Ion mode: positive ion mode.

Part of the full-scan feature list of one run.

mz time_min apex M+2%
103.039 6.93 5.1e4 -
533.190 6.93 5.1e4 -
414.068 6.96 4.5e4 -
168.077 6.96 4.5e4 -
527.200 6.98 4.7e5 -
367.093 6.98 1.9e5 -
404.118 6.98 1.6e5 -
288.118 6.98 1.4e5 -
184.144 6.98 6.5e4 -
157.134 6.98 6.0e4 -
132.095 6.98 5.1e4 -
179.035 7.01 7.1e4 -
365.090 7.01 4.4e4 -
262.075 7.01 4.3e4 -
236.998 7.01 4.1e4 -
161.165 7.03 1.6e5 -
116.064 7.03 1.5e5 -
124.024 7.03 1.3e5 -
209.003 7.03 8.3e4 -
289.102 7.03 8.1e4 -
245.124 7.03 6.9e4 -
174.998 7.03 6.5e4 -
177.088 7.03 5.7e4 -
601.334 7.03 4.5e4 -
548.140 7.03 4.2e4 -
146.165 7.06 2.3e5 -
509.189 7.06 2.1e5 -
117.068 7.06 1.8e5 -
413.140 7.06 8.8e4 -
641.219 7.06 7.0e4 -
508.193 7.06 5.7e4 -
159.186 7.06 5.2e4 -
241.079 7.06 4.6e4 -
183.061 7.06 4.5e4 -
129.139 7.06 4.3e4 -
207.078 7.06 4.1e4 -
469.146 7.08 1.7e5 -
167.048 7.08 1.5e5 -
507.150 7.08 1.0e5 -
255.008 7.08 6.5e4 -
239.087 7.08 5.9e4 -
198.087 7.08 5.4e4 -
130.123 7.08 5.2e4 -
166.054 7.08 4.6e4 -
520.095 7.08 4.1e4 -
270.148 7.11 3.8e5 -
508.146 7.11 3.5e5 -
219.097 7.11 3.0e5 -
495.174 7.11 2.4e5 -
334.160 7.11 1.4e5 -
331.063 7.11 1.3e5 -
158.092 7.11 1.1e5 -
162.009 7.11 8.7e4 -
483.052 7.11 6.6e4 -
170.081 7.11 6.1e4 -
219.019 7.11 6.0e4 -
160.034 7.11 5.1e4 -
424.103 7.11 5.0e4 -
516.041 7.11 4.9e4 -
253.129 7.11 4.4e4 -
468.151 7.11 4.3e4 -
286.248 7.11 4.2e4 -
116.066 7.13 4.7e5 -
501.063 7.13 4.1e5 -
206.077 7.13 3.3e5 -
327.158 7.13 3.2e5 -
226.122 7.13 3.1e5 -
173.201 7.13 2.1e5 -
181.028 7.13 2.0e5 -
116.076 7.13 1.8e5 -
517.037 7.13 1.4e5 -
231.134 7.13 9.4e4 -
164.007 7.13 6.4e4 -
979.136 7.13 6.3e4 -
450.140 7.13 6.1e4 -
101.107 7.13 6.1e4 -
174.124 7.13 5.3e4 -
562.181 7.13 5.2e4 -
263.171 7.13 4.8e4 -
142.123 7.13 4.3e4 -
525.161 7.16 1.4e5 -
500.066 7.16 1.2e5 -
600.158 7.16 9.7e4 -
222.055 7.16 8.4e4 -
228.086 7.16 8.3e4 -
199.001 7.16 8.3e4 -
609.193 7.16 7.8e4 -
430.158 7.16 7.4e4 -
721.506 7.16 7.3e4 -
177.160 7.16 7.1e4 -
140.002 7.16 7.0e4 -
208.075 7.16 5.8e4 -
220.154 7.16 5.2e4 -
554.196 7.16 4.6e4 -
261.071 7.18 4.2e5 -
494.131 7.18 3.6e5 -
478.084 7.18 3.2e5 -
424.144 7.18 2.8e5 -
130.050 7.18 2.8e5 -
201.039 7.18 2.4e5 -
